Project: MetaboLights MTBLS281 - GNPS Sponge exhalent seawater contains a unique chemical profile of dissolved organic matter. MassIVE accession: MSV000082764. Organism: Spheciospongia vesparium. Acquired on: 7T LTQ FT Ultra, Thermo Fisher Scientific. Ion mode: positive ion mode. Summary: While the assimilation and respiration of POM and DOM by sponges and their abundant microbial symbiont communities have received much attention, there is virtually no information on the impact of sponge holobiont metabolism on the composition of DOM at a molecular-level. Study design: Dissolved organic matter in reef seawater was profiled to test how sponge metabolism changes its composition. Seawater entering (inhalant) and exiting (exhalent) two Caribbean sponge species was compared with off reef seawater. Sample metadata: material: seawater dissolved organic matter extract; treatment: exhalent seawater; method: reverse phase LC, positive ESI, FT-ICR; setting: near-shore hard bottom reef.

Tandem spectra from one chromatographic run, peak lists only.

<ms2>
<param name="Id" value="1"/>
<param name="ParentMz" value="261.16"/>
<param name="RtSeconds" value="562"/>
<x>156.037 157.073 173.064 175.168 188.046 189.074 200.997 202.044 205.183 215.031 216.184 217.084 218.117 219.064 233.105 242.149 243.034 244.078</x>
<intensity>589 120 69 319 737 93 190 104 91 143 78 112 332 609 139 170 999 152</intensity>
</ms2>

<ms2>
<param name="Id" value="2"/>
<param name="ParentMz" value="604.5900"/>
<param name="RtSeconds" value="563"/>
<x>477.235 503.239 523.095 524.141 542.234 543.295 551.111 557.796 559.067 559.702 560.269 561.147 568.124 569.029 586.147 587.103 587.991 595.123</x>
<intensity>46 61 59 46 60 53 123 82 127 48 209 168 187 285 999 942 68 133</intensity>
</ms2>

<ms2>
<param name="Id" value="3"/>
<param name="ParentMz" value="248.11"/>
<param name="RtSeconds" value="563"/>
<x>175.123 187.091 189.243 190.098 192.082 201.105 202.091 203.156 204.120 205.065 206.106 216.111 217.210 219.256 220.139 229.115 230.078 231.145</x>
<intensity>59 85 60 48 54 122 51 92 50 61 57 38 34 93 49 157 999 341</intensity>
</ms2>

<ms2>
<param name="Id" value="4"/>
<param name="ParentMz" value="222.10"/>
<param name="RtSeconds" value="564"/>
<x>87.929 97.997 101.972 115.991 129.895 144.102 146.994 147.997 164.085 176.099 177.158 178.075 179.063 179.906 194.019 203.063 204.079 205.086</x>
<intensity>202 67 69 146 253 76 46 783 36 35 49 48 33 92 33 62 999 59</intensity>
</ms2>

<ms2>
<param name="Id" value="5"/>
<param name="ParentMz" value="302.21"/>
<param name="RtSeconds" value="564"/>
<x>138.144 149.034 161.013 216.191 220.116 233.258 241.073 242.922 244.069 246.010 256.122 257.107 258.108 260.176 266.171 274.123 284.166 285.084</x>
<intensity>112 97 81 93 69 92 82 159 242 98 254 119 228 144 111 127 999 206</intensity>
</ms2>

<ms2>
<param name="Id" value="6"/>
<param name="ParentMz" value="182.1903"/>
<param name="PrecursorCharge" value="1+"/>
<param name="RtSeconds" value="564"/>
<x>83.019 83.963 95.064 99.022 99.955 101.006 118.910 122.929 136.934 137.979 141.053 141.881 147.170 150.982 152.983 155.119 164.930 165.975</x>
<intensity>89 70 34 27 944 999 28 140 123 23 75 215 29 65 419 72 838 54</intensity>
</ms2>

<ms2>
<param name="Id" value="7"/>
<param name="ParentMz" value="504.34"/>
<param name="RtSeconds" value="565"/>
<x>177.130 371.271 422.142 441.276 442.264 443.952 451.137 458.235 459.128 460.147 461.157 468.143 468.968 472.186 486.214 487.122 494.808 495.513</x>
<intensity>34 35 47 45 59 32 34 58 999 120 46 83 213 39 820 321 35 58</intensity>
</ms2>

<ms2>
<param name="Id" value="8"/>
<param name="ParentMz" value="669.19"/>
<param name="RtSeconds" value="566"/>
<x>571.304 578.997 615.284 622.203 623.153 624.418 625.328 632.355 633.091 638.924 639.440 650.166 650.693 651.203 651.754 652.340 654.222 659.732</x>
<intensity>43 41 126 42 118 70 112 79 167 48 53 278 205 999 81 56 84 79</intensity>
</ms2>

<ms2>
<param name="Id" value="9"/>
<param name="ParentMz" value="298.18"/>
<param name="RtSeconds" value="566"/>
<x>186.026 212.090 224.123 226.086 228.157 238.072 239.242 242.127 251.998 253.149 254.151 256.188 261.995 266.832 268.156 270.197 280.106 281.089</x>
<intensity>69 115 76 84 60 93 55 56 156 71 146 261 110 60 83 124 999 231</intensity>
</ms2>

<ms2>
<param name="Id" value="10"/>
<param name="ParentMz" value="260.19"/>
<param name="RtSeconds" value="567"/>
<x>156.086 173.074 174.052 175.016 188.106 200.195 201.994 214.107 215.098 216.053 217.049 218.061 231.214 232.088 241.091 242.075 242.996 245.059</x>
<intensity>999 39 31 44 61 65 39 97 44 70 55 531 55 113 62 549 171 43</intensity>
</ms2>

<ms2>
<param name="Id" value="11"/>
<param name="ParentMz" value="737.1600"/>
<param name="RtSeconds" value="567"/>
<x>324.232 401.195 609.202 658.563 665.265 673.803 675.223 682.646 683.494 690.901 692.371 693.230 700.231 700.989 718.270 719.125 719.997 727.916</x>
<intensity>71 65 66 67 67 62 128 88 59 117 169 232 115 134 599 999 125 54</intensity>
</ms2>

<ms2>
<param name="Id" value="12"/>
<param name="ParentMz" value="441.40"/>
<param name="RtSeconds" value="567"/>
<x>147.997 378.198 379.233 380.164 382.223 395.091 396.049 397.198 398.207 405.061 406.077 409.104 410.064 411.282 423.143 424.161 425.100 431.526</x>
<intensity>38 30 103 38 35 109 82 142 119 155 123 41 51 74 999 538 51 65</intensity>
</ms2>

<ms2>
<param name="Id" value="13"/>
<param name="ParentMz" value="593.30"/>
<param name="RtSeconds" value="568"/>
<x>217.202 277.228 398.189 472.308 511.115 521.308 528.960 539.228 547.200 549.228 550.372 557.069 558.212 574.133 575.062 575.639 576.191 583.933</x>
<intensity>75 52 141 56 67 74 57 79 59 179 78 157 77 72 999 160 303 107</intensity>
</ms2>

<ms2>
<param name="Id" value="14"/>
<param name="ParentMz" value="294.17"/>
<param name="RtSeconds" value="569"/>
<x>115.975 116.930 118.863 134.101 160.865 207.999 220.074 234.127 236.229 247.115 248.071 250.032 252.046 258.148 266.040 275.114 276.135 277.055</x>
<intensity>54 102 105 38 55 67 28 59 23 30 83 73 999 74 31 82 495 101</intensity>
</ms2>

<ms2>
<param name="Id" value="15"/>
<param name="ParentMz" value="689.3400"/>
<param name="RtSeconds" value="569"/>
<x>332.881 543.780 562.179 600.208 609.222 626.211 635.203 643.307 644.420 645.290 646.179 653.161 653.917 658.110 661.360 671.102 672.009 680.294</x>
<intensity>74 54 82 68 70 76 76 97 55 139 94 181 87 99 54 999 299 98</intensity>
</ms2>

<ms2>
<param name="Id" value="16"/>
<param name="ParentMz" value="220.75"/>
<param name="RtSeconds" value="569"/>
<x>149.100 150.061 161.079 163.008 164.121 174.162 174.940 176.123 177.064 178.033 179.016 191.043 192.056 193.142 201.985 203.050 203.943 211.019</x>
<intensity>64 55 55 96 44 75 108 98 100 176 124 38 224 258 999 840 143 71</intensity>
</ms2>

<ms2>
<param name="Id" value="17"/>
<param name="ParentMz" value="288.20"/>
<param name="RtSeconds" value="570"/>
<x>115.931 134.008 172.057 174.026 198.206 200.125 214.135 228.121 242.141 243.170 244.226 246.193 252.086 260.151 269.217 270.183 271.114 279.151</x>
<intensity>40 91 67 22 65 273 55 92 551 32 49 30 21 25 19 999 65 16</intensity>
</ms2>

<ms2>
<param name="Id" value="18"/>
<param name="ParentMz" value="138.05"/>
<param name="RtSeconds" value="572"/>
<x>95.915 96.888 109.957 110.900 119.880</x>
<intensity>140 44 67 14 999</intensity>
</ms2>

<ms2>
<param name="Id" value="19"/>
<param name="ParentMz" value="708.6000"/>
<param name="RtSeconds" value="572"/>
<x>610.376 618.320 628.194 646.241 647.201 650.810 654.929 664.179 664.820 665.378 672.124 673.154 686.437 690.184 691.200 699.085 699.645 700.644</x>
<intensity>58 60 91 98 90 67 74 191 74 112 283 184 71 999 609 106 89 60</intensity>
</ms2>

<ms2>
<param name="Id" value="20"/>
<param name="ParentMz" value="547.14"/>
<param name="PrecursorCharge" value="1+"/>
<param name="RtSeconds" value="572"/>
<x>355.197 482.221 483.200 484.307 486.151 500.115 501.166 502.125 503.314 510.140 511.067 512.012 519.161 528.147 529.204 530.098 537.091 537.900</x>
<intensity>18 22 19 23 27 56 74 42 76 46 125 21 17 922 999 125 29 27</intensity>
</ms2>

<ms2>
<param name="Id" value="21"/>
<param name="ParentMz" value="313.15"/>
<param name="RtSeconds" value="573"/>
<x>130.942 147.958 148.972 165.914 233.189 251.186 254.072 264.212 267.050 268.069 269.142 277.130 281.088 285.223 295.072 296.177 298.224 304.203</x>
<intensity>17 74 130 321 16 15 17 15 32 15 32 34 14 27 263 999 12 22</intensity>
</ms2>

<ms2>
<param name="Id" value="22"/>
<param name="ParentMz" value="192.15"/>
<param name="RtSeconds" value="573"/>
<x>69.904 81.971 109.954 112.055 118.954 123.952 132.991 136.049 146.004 148.082 150.078 150.908 162.111 163.013 164.043 174.016 175.081 177.066</x>
<intensity>94 70 139 209 151 474 239 229 107 92 999 64 95 62 130 291 222 646</intensity>
</ms2>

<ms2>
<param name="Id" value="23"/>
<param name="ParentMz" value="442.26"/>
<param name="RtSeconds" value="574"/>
<x>175.049 176.191 290.178 378.132 380.275 382.201 388.910 396.148 397.148 398.161 399.259 406.121 406.869 414.148 423.168 424.238 425.213 433.656</x>
<intensity>28 33 109 20 26 22 20 46 37 61 41 61 60 21 61 999 281 22</intensity>
</ms2>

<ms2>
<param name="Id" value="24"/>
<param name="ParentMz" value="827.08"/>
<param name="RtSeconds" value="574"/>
<x>705.306 719.817 746.371 747.031 764.566 768.939 776.344 782.165 783.111 786.637 790.870 791.423 794.534 805.460 808.139 809.082 810.440 817.734</x>
<intensity>129 92 92 93 109 80 109 87 217 77 62 94 73 146 764 999 76 92</intensity>
</ms2>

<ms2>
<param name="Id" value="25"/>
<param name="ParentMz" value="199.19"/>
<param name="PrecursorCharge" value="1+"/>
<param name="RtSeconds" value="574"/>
<x>82.953 95.909 97.084 97.987 113.999 121.960 139.021 140.985 153.051 157.023 157.990 163.099 167.127 170.953 172.131 181.000 181.977 184.117</x>
<intensity>72 41 71 42 40 39 63 42 150 163 119 52 62 152 58 999 143 39</intensity>
</ms2>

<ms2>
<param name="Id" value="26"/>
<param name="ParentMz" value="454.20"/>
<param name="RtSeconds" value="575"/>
<x>220.034 248.073 262.104 263.150 276.116 288.134 334.220 348.215 392.182 393.090 408.152 410.130 411.164 418.216 419.007 435.187 436.183 437.117</x>
<intensity>170 72 87 75 78 61 178 47 999 250 61 450 98 215 67 201 747 272</intensity>
</ms2>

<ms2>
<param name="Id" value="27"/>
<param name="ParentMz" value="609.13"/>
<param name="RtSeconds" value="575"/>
<x>481.940 527.157 545.311 547.258 549.210 562.244 563.257 564.334 565.051 572.131 573.121 574.051 576.659 582.305 590.151 591.036 592.117 599.814</x>
<intensity>40 56 38 117 50 53 80 147 207 103 204 61 41 45 468 999 180 69</intensity>
</ms2>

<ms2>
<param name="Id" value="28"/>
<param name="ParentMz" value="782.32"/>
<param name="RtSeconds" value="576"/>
<x>459.093 565.601 702.111 703.191 711.451 720.240 728.302 729.048 732.010 738.208 743.102 746.240 746.951 754.359 764.118 765.005 772.493 772.999</x>
<intensity>74 81 105 84 77 335 93 105 128 179 91 239 195 194 999 295 104 89</intensity>
</ms2>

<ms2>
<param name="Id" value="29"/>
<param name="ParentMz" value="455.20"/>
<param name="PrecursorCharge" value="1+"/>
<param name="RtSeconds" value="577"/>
<x>220.127 248.167 262.143 263.084 276.143 334.176 392.154 393.216 394.156 409.092 410.177 411.217 412.214 418.253 419.140 436.224 437.155 438.158</x>
<intensity>263 109 134 182 125 242 999 414 560 174 379 258 331 241 169 326 604 199</intensity>
</ms2>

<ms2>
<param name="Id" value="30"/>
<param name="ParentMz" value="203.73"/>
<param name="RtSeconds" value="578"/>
<x>119.936 125.988 134.005 137.947 148.012 157.082 158.943 160.182 161.015 161.986 167.894 171.013 175.092 176.099 185.133 186.004 188.017 189.007</x>
<intensity>135 506 166 134 100 94 165 82 319 179 279 78 244 289 328 999 130 79</intensity>
</ms2>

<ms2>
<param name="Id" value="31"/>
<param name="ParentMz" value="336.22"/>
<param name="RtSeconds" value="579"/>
<x>196.160 244.082 254.076 272.164 273.131 274.112 276.131 289.153 290.153 291.102 292.108 300.183 301.155 304.005 308.179 318.166 319.126 326.979</x>
<intensity>14 16 11 163 14 18 30 12 107 14 64 103 30 19 15 999 91 12</intensity>
</ms2>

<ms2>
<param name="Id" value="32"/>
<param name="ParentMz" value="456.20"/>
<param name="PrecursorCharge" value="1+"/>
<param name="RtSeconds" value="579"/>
<x>220.104 334.137 335.254 393.129 394.069 395.205 410.131 411.153 412.177 413.250 418.228 419.102 420.153 421.015 424.226 437.214 438.180 439.125</x>
<intensity>107 69 71 205 585 164 222 157 470 79 59 72 141 132 77 346 999 345</intensity>
</ms2>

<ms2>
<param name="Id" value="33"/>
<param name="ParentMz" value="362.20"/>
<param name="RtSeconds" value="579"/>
<x>169.105 267.105 298.165 300.201 302.107 303.176 316.204 317.054 318.187 319.196 326.150 327.091 330.200 334.071 343.256 344.193 345.140 352.799</x>
<intensity>66 56 102 81 74 83 171 96 159 87 137 98 49 56 165 999 259 57</intensity>
</ms2>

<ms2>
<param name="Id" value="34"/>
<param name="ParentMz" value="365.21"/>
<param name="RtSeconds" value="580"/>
<x>146.997 175.134 187.071 231.123 232.110 281.153 282.042 302.267 303.151 309.175 319.085 320.215 321.133 322.171 329.106 346.335 347.091 348.159</x>
<intensity>247 42 239 603 83 987 152 41 43 105 142 114 999 160 100 240 606 250</intensity>
</ms2>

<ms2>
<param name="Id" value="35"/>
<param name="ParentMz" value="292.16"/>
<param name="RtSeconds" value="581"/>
<x>192.067 204.060 206.184 219.039 219.979 232.114 235.992 246.236 247.119 248.110 249.164 250.062 256.134 264.146 273.143 274.128 275.100 283.304</x>
<intensity>22 40 31 26 23 46 25 68 25 58 32 143 30 35 64 999 74 24</intensity>
</ms2>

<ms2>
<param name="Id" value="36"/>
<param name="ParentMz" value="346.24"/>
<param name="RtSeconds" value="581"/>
<x>195.963 206.172 254.139 258.216 272.117 284.191 286.137 287.258 300.040 301.222 302.139 303.193 310.117 310.937 314.042 318.122 328.114 329.177</x>
<intensity>48 49 56 36 90 91 94 43 236 88 215 71 115 52 44 310 999 316</intensity>
</ms2>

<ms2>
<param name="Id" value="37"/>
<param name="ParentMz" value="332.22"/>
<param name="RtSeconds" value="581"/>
<x>258.131 260.080 270.052 272.151 273.213 274.245 286.146 287.031 288.206 289.034 296.100 297.165 300.032 301.845 304.233 314.100 315.077 323.140</x>
<intensity>63 60 45 161 44 59 160 43 205 41 130 41 59 49 116 999 321 59</intensity>
</ms2>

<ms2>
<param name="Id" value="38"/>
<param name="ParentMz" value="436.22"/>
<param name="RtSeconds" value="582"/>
<x>126.121 168.163 170.023 172.973 306.316 363.122 372.220 374.066 375.305 376.099 390.184 391.144 392.123 400.208 403.989 417.259 418.210 419.147</x>
<intensity>116 40 185 48 56 375 44 92 118 59 118 117 77 107 49 128 999 265</intensity>
</ms2>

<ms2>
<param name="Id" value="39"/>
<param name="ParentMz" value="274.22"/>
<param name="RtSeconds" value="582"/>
<x>188.135 200.161 211.031 214.054 216.133 218.166 228.111 229.150 230.155 232.068 241.930 244.100 245.195 246.102 256.043 257.102 259.248 265.038</x>
<intensity>145 82 166 102 58 62 173 48 134 120 45 130 482 102 999 205 95 49</intensity>
</ms2>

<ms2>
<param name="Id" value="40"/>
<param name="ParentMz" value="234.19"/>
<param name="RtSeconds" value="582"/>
<x>136.138 162.917 173.132 174.120 174.975 176.059 178.112 188.086 190.054 191.089 192.019 192.945 198.111 202.036 204.154 206.021 216.007 217.159</x>
<intensity>36 24 48 90 47 420 44 54 156 999 129 24 34 47 51 61 874 102</intensity>
</ms2>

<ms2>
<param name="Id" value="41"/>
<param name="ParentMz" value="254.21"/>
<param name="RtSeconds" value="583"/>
<x>85.969 87.942 100.007 101.000 101.950 130.024 142.025 148.002 161.990 170.045 180.016 198.065 208.080 210.940 212.048 226.078 236.031 237.100</x>
<intensity>92 293 117 106 327 231 370 721 499 155 406 147 99 91 121 94 999 201</intensity>
</ms2>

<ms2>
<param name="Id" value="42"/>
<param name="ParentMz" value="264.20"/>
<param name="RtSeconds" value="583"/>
<x>94.855 138.937 159.045 173.085 177.058 187.011 191.127 201.117 204.190 218.046 218.898 220.092 222.119 229.168 236.028 246.089 247.019 264.198</x>
<intensity>72 131 67 135 163 244 111 133 64 209 108 119 126 69 166 999 248 294</intensity>
</ms2>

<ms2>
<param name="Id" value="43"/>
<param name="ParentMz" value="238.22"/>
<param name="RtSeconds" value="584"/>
<x>81.002 85.934 108.946 128.026 129.959 166.141 168.127 175.094 178.124 182.155 192.040 196.084 205.981 206.984 207.974 210.047 220.027 221.011</x>
<intensity>61 25 116 999 119 29 27 32 37 22 62 51 33 20 17 41 513 66</intensity>
</ms2>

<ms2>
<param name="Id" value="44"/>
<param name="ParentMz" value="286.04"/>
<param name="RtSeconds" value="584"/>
<x>104.956 138.967 148.133 184.072 211.923 226.142 239.065 240.120 240.919 242.054 242.957 243.988 250.216 257.018 257.993 267.051 268.113 269.109</x>
<intensity>39 65 41 39 999 45 97 98 105 84 75 60 41 78 83 224 714 89</intensity>
</ms2>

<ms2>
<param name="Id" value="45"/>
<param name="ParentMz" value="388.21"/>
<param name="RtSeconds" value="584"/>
<x>159.054 190.146 258.127 260.873 271.050 288.200 324.217 326.268 328.346 342.203 343.233 344.190 352.265 353.069 360.238 370.194 371.128 379.170</x>
<intensity>60 83 257 52 151 50 67 87 53 267 43 307 108 83 64 999 232 42</intensity>
</ms2>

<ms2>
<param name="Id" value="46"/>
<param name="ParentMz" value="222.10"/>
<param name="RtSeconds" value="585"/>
<x>87.964 98.050 102.055 115.987 129.933 144.010 147.032 147.956 162.038 176.009 177.122 178.146 179.037 179.916 193.926 202.985 204.028 205.098</x>
<intensity>135 51 55 170 223 48 26 682 47 194 28 27 43 91 70 41 999 48</intensity>
</ms2>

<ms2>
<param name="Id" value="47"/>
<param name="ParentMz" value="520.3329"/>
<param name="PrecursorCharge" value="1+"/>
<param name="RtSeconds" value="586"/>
<x>417.048 441.210 459.048 459.905 471.142 475.020 475.890 477.206 478.297 485.214 486.280 489.163 490.026 491.165 494.185 503.141 504.206 512.175</x>
<intensity>47 29 50 31 26 65 37 159 47 110 120 64 31 31 30 923 999 47</intensity>
</ms2>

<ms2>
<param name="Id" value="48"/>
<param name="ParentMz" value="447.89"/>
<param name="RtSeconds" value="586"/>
<x>304.022 385.182 386.186 387.837 389.040 401.281 402.231 403.008 404.241 411.149 412.091 413.272 414.956 416.145 429.146 430.234 430.889 439.334</x>
<intensity>70 67 84 562 92 42 90 150 90 82 102 48 81 49 622 920 999 37</intensity>
</ms2>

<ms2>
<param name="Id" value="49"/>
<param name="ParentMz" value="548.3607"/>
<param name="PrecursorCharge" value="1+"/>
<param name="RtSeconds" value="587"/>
<x>177.154 265.064 415.246 468.073 476.168 488.224 494.184 502.278 503.144 504.289 505.163 512.055 512.842 516.163 529.251 530.136 531.000 538.659</x>
<intensity>48 40 42 37 38 49 37 81 999 105 92 94 211 87 40 769 470 68</intensity>
</ms2>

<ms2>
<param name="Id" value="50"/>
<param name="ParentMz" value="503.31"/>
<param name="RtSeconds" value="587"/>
<x>177.034 221.235 265.141 308.965 414.502 415.141 438.961 441.131 443.054 457.080 459.172 460.435 467.150 468.153 475.115 485.144 486.140 494.103</x>
<intensity>90 69 56 69 61 77 48 58 45 78 197 71 144 60 43 999 348 62</intensity>
</ms2>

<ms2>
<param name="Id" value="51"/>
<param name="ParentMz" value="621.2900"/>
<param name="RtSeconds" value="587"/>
<x>245.096 259.310 301.264 304.151 426.240 463.899 500.144 549.266 559.314 560.309 576.272 577.230 578.209 585.191 589.173 603.216 604.161 611.932</x>
<intensity>59 39 32 81 154 36 79 65 88 46 44 64 32 117 54 999 210 71</intensity>
</ms2>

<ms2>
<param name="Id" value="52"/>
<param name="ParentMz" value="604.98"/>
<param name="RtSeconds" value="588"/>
<x>411.244 459.274 523.283 542.138 551.071 558.250 559.164 560.124 560.833 561.379 568.375 569.143 573.010 586.174 587.152 588.001 595.559 596.076</x>
<intensity>39 37 37 45 43 46 81 79 46 117 166 220 46 806 999 125 134 48</intensity>
</ms2>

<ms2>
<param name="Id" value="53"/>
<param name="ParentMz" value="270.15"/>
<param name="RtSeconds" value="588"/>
<x>133.958 158.084 170.042 184.134 196.082 198.120 202.023 208.046 210.110 211.039 224.047 226.070 227.015 228.161 234.053 242.077 252.094 253.162</x>
<intensity>67 52 810 150 58 73 146 60 273 59 505 124 46 63 393 147 999 102</intensity>
</ms2>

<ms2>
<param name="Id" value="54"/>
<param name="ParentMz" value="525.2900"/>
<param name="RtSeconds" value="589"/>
<x>238.175 445.318 461.180 463.267 464.442 465.144 479.136 480.283 481.126 482.201 488.092 489.066 490.093 493.099 506.375 507.140 508.279 516.212</x>
<intensity>43 36 43 74 34 42 104 50 130 47 43 178 35 48 83 999 293 43</intensity>
</ms2>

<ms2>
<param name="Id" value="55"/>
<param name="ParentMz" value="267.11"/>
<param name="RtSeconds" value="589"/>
<x>144.906 166.139 176.038 178.961 185.018 189.046 190.037 207.026 221.059 222.111 223.121 225.044 231.061 236.292 239.094 248.174 249.028 250.081</x>
<intensity>47 72 113 36 44 410 43 116 153 38 67 64 59 38 207 69 999 36</intensity>
</ms2>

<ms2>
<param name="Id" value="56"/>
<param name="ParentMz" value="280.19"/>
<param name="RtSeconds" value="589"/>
<x>135.062 138.038 166.036 197.970 205.831 218.231 220.163 221.253 224.205 234.141 236.098 237.989 244.146 245.088 252.092 262.111 263.034 271.079</x>
<intensity>40 33 504 39 44 56 44 35 36 209 149 56 122 46 58 999 137 63</intensity>
</ms2>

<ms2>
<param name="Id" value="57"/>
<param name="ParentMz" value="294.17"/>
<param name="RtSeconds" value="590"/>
<x>116.968 118.883 160.902 174.087 178.136 179.036 208.162 230.125 233.999 248.145 250.020 252.058 258.120 259.203 266.197 275.225 276.157 277.123</x>
<intensity>123 110 133 205 48 82 57 55 70 430 64 999 50 39 61 63 682 280</intensity>
</ms2>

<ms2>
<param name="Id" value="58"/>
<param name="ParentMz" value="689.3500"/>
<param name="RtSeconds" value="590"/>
<x>554.895 571.262 609.391 617.269 627.350 629.383 635.260 645.217 646.407 653.101 654.030 657.955 670.721 671.237 672.219 679.641 680.279 681.288</x>
<intensity>56 58 74 61 114 64 102 253 131 279 182 77 507 999 272 261 75 59</intensity>
</ms2>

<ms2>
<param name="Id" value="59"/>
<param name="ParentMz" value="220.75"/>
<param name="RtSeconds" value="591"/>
<x>148.074 161.015 163.105 164.078 164.937 174.084 175.045 176.048 177.072 178.016 179.016 188.047 191.074 192.014 193.092 202.029 202.983 204.098</x>
<intensity>76 118 82 70 59 182 168 111 123 120 162 59 69 188 121 999 774 100</intensity>
</ms2>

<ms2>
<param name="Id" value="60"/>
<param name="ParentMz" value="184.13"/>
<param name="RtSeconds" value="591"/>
<x>97.976 101.969 113.967 124.108 125.958 138.039 140.953 141.916 153.981 155.978 166.084 167.023</x>
<intensity>16 12 167 18 999 16 10 83 27 33 123 13</intensity>
</ms2>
